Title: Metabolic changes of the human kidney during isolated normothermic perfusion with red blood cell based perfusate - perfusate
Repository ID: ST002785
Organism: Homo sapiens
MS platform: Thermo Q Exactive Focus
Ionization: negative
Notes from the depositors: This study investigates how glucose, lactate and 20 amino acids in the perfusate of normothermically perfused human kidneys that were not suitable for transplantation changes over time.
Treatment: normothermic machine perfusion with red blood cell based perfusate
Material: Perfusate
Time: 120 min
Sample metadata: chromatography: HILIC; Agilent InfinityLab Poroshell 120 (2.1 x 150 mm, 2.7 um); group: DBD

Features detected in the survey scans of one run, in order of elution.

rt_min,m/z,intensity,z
20.42,96.977,1.5e5,-
20.42,76.970,1.3e5,-
20.46,140.986,5.4e4,-
20.48,96.977,1.4e5,-
20.48,125.900,4.4e4,-
20.49,119.001,3.1e4,-
20.50,159.894,3.4e4,-
20.57,125.899,4.2e4,-
20.58,96.977,1.5e5,-
20.58,76.970,1.4e5,-
20.62,96.977,1.5e5,-
20.64,370.060,1.5e5,-
20.64,76.970,1.4e5,-
20.64,313.931,5.4e4,-
20.64,119.001,3.2e4,-
20.64,238.870,4.3e4,-
20.66,143.915,1.3e5,-
20.66,119.069,3.3e4,-
20.70,153.992,4.0e4,-
20.72,140.986,5.1e4,-
20.72,125.900,4.3e4,-
20.74,96.977,1.5e5,-
20.76,76.970,1.4e5,-
20.79,156.895,3.5e4,-
20.81,119.000,3.1e4,-
20.82,237.871,4.5e4,-
20.84,76.970,1.4e5,-
20.85,96.977,1.4e5,-
20.87,144.975,7.1e4,-
20.90,125.900,3.9e4,-
20.95,162.893,5.2e4,-
20.95,119.070,2.8e4,-
20.95,308.060,1.1e5,-
20.96,125.900,3.9e4,-
20.97,96.977,1.5e5,-
20.97,119.000,3.0e4,-
20.97,177.903,2.9e4,-
20.99,96.985,4.2e4,-
21.03,160.892,3.9e4,-
21.04,76.970,1.5e5,-
21.05,188.965,3.1e4,-
21.08,96.977,1.5e5,-
21.08,125.900,3.8e4,-
21.10,76.970,1.4e5,-
21.12,140.986,4.4e4,-
21.13,176.895,3.3e4,-
21.16,76.970,1.5e5,-
21.16,96.977,1.4e5,-
21.16,240.870,6.4e4,-
21.20,96.977,1.4e5,-
21.21,125.900,3.2e4,-
21.22,119.000,2.9e4,-
21.27,96.977,1.3e5,-
21.27,98.967,6.5e4,-
21.30,125.900,3.7e4,-
21.31,96.977,1.4e5,-
21.37,76.970,1.4e5,-
21.43,316.889,7.8e4,-
21.44,140.986,4.8e4,-
21.45,96.977,1.4e5,-
21.45,234.872,3.8e4,-
21.46,125.900,3.5e4,-
21.51,118.927,1.1e5,-
21.53,324.051,6.1e4,-
21.54,125.900,3.6e4,-
21.57,96.977,1.4e5,-
21.59,336.898,4.2e4,1
21.66,96.977,1.3e5,-
21.67,76.970,1.3e5,-
21.71,257.939,3.4e4,-
21.72,125.900,3.3e4,-
21.74,176.983,8.4e4,-
21.76,171.831,3.2e4,-
21.79,118.933,3.4e4,-
21.81,96.977,1.4e5,-
21.82,293.175,3.4e4,-
21.84,169.834,5.7e4,-
21.85,322.055,1.5e5,-
21.85,174.956,6.7e4,-
21.86,468.029,4.8e4,-
21.88,125.900,3.6e4,-
21.90,163.008,3.0e4,-
21.92,114.934,1.6e5,-
21.94,96.977,1.3e5,-
22.00,199.170,7.1e4,-
22.00,213.186,3.0e4,-
22.01,404.014,1.0e5,-
22.01,125.900,3.5e4,-
22.06,174.956,3.7e4,-
22.07,118.004,3.9e4,-
22.08,174.956,3.6e4,-
22.09,96.977,1.3e5,-
22.15,96.977,1.2e5,-
22.18,167.836,5.3e4,-
22.20,174.956,3.2e4,-
22.22,206.163,3.0e4,-
22.23,276.931,9.5e4,-
22.24,125.900,3.4e4,-
22.24,174.956,2.9e4,-
22.27,125.900,3.1e4,-
